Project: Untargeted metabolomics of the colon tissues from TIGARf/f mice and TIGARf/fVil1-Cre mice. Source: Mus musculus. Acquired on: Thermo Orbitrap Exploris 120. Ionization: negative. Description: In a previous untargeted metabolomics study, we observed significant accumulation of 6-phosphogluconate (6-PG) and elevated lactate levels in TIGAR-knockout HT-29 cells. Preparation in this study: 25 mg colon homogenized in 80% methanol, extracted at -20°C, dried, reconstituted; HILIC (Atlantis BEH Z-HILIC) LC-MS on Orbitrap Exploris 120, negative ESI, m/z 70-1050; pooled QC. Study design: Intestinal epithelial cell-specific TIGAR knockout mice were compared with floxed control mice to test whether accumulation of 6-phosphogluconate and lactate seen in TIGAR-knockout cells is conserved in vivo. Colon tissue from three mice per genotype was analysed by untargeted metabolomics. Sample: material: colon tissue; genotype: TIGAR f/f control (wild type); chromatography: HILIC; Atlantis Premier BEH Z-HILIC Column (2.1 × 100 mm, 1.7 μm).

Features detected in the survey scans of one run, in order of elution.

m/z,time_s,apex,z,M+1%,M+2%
71.0139,129,6.2e5,-,-,-
142.9986,129,5.7e5,-,-,-
72.0091,129,3.9e5,-,-,-
146.0612,129,6.9e5,1,14,-
126.9051,129,3.5e5,-,-,-
168.9894,130,1.1e6,-,-,-
112.0517,130,5.9e5,-,-,-
317.1483,131,4.9e5,1,19,-
173.0091,131,5.3e5,-,-,-
99.0088,131,4.2e5,-,-,-
165.0751,131,7.6e5,-,-,-
122.9758,131,7.4e5,-,-,-
111.0200,131,5.1e5,-,-,-
153.0306,131,3.7e5,-,-,-
88.0404,132,5.9e5,-,-,-
112.0517,132,5.6e5,-,-,-
71.0139,132,7.5e5,-,-,-
111.0200,133,5.6e5,-,-,-
85.0295,133,3.7e5,-,-,-
122.9758,133,8.4e5,-,-,-
85.0043,133,5.0e5,-,-,-
160.0074,134,7.0e5,-,-,-
101.0244,134,3.9e5,-,-,-
115.0150,134,3.8e5,-,-,-
103.0401,134,1.5e6,-,-,-
153.0306,134,9.6e5,1,10,-
208.0649,134,4.2e5,-,-,-
243.0623,134,3.6e6,1,9,2
71.0139,134,1.7e6,-,-,-
142.9986,134,1.6e6,-,-,-
122.9758,134,1.1e6,-,-,-
160.0074,134,9.9e5,-,-,-
173.0091,134,8.4e5,-,-,-
70.0298,134,7.9e5,-,-,-
231.1350,134,7.4e5,1,16,-
129.0194,134,6.8e5,-,-,-
113.0245,134,5.0e5,-,-,-
99.0088,134,4.8e5,-,-,-
147.0452,135,9.8e5,-,-,-
165.0750,135,7.5e5,-,-,-
267.0350,135,7.0e5,-,-,-
83.0251,135,6.9e5,-,-,-
111.0200,135,6.0e5,-,-,-
166.0179,135,5.6e5,-,-,-
87.0088,135,4.9e5,-,-,-
98.0248,135,4.5e5,-,-,-
215.0650,135,1.4e6,1,10,-
296.1827,135,4.2e5,-,-,-
343.1719,135,3.6e5,1,19,-
202.0788,135,1.5e6,1,17,-
168.9894,135,1.0e6,-,-,-
145.0506,135,6.4e5,1,10,-
398.2656,135,3.7e5,1,25,-
256.1167,135,3.4e5,-,-,-
85.0295,136,8.6e5,-,-,-
272.0990,136,8.3e5,1,12,-
71.0139,136,2.4e6,-,-,-
119.0350,136,4.9e5,-,-,-
299.1380,136,4.8e5,1,17,-
405.2409,136,3.4e5,-,-,-
164.0717,136,2.9e6,-,-,-
101.0244,136,1.3e6,-,-,-
127.0401,136,1.3e6,-,-,-
223.0823,136,1.5e6,1,10,-
203.0866,136,8.1e5,-,-,-
85.0043,136,5.9e5,-,-,-
293.2082,137,1.4e6,1,14,-
189.0339,137,5.1e5,-,-,-
222.1347,137,1.3e6,1,10,-
88.0404,137,6.7e5,-,-,-
71.0139,137,3.0e6,1,5,-
141.0170,137,2.1e6,-,-,-
164.0646,137,4.5e5,-,-,-
203.0231,137,3.8e5,-,-,-
275.0944,138,2.7e6,1,13,-
85.0295,138,1.1e6,-,-,-
274.0981,138,6.7e5,1,16,53
215.0732,138,3.6e5,-,-,-
112.0517,138,6.3e5,1,9,-
210.1112,138,4.2e5,1,14,-
71.0139,138,2.9e6,-,-,-
194.0492,138,8.9e5,-,-,-
189.0339,138,6.6e5,-,-,-
155.0462,138,4.8e5,-,-,-
141.0170,139,2.3e6,-,-,-
101.0244,139,2.1e6,1,5,-
127.0401,139,2.0e6,-,-,-
73.0295,139,1.4e6,-,-,-
189.0576,139,6.7e5,-,-,-
109.0295,139,4.4e5,-,-,-
83.0502,139,3.4e5,-,-,-
168.9894,139,1.0e6,-,-,-
217.0030,139,1.0e6,-,-,-
201.0255,139,2.3e6,-,-,-
133.0506,139,4.5e5,-,-,-
141.0170,139,2.4e6,-,-,-
366.2063,139,7.4e5,1,18,-
189.0339,139,6.9e5,-,-,-
112.0517,139,5.5e5,-,-,-
119.0170,140,9.2e5,-,-,-
